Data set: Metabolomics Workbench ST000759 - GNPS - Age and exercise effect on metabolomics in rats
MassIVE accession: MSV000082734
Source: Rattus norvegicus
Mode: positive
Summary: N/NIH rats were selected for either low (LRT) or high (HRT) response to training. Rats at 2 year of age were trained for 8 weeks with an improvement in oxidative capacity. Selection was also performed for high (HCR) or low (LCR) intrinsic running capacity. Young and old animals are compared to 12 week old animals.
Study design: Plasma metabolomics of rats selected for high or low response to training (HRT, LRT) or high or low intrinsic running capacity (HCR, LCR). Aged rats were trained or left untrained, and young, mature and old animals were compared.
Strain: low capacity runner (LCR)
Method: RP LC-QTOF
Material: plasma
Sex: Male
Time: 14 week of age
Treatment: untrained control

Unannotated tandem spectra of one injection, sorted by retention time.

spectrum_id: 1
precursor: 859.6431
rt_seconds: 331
msms:
- [283.023, 31]
- [301.144, 35]
- [413.266, 999]
- [469.328, 553]
- [594.443, 51]
- [625.495, 62]
- [625.520, 50]
- [777.531, 130]

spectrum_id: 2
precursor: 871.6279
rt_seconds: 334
msms:
- [88.077, 7]
- [88.113, 162]
- [611.510, 6]
- [611.537, 16]
- [809.506, 6]
- [871.630, 999]

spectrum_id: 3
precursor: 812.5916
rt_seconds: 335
msms:
- [184.073, 141]
- [752.515, 44]
- [754.536, 999]
- [812.593, 510]

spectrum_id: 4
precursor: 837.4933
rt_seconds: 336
msms:
- [569.448, 51]
- [577.517, 188]
- [693.448, 103]
- [752.516, 612]
- [754.529, 20]
- [779.549, 33]
- [793.505, 21]
- [837.497, 999]

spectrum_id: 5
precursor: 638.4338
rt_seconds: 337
msms:
- [88.113, 242]
- [335.176, 15]
- [453.117, 23]
- [509.181, 87]
- [565.250, 64]
- [621.311, 407]
- [638.434, 999]

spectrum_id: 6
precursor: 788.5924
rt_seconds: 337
msms:
- [184.073, 148]
- [730.538, 999]
- [788.588, 449]

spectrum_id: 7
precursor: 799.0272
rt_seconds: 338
msms:
- [71.091, 53]
- [149.022, 202]
- [167.032, 102]
- [167.041, 41]
- [184.077, 107]
- [261.145, 77]
- [279.165, 132]
- [391.286, 999]
- [391.314, 125]
- [799.023, 134]

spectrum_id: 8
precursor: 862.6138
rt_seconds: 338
msms:
- [184.073, 106]
- [731.540, 104]
- [802.532, 40]
- [804.552, 999]
- [845.554, 39]

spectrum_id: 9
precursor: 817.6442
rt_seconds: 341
msms:
- [184.073, 120]
- [219.174, 63]
- [730.537, 999]
- [759.570, 39]
- [817.650, 76]

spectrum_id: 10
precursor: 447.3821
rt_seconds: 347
msms:
- [85.100, 45]
- [149.024, 364]
- [163.075, 79]
- [165.090, 297]
- [166.094, 63]
- [167.037, 120]
- [289.183, 57]
- [348.329, 67]
- [429.378, 385]
- [447.383, 999]

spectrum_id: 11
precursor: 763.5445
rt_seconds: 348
msms:
- [184.074, 225]
- [185.077, 58]
- [666.493, 46]
- [703.565, 39]
- [704.580, 186]
- [705.580, 999]
- [725.557, 103]
- [733.542, 64]
- [763.554, 468]

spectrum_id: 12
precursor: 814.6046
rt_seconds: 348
msms:
- [184.074, 129]
- [631.468, 67]
- [755.457, 79]
- [756.554, 999]
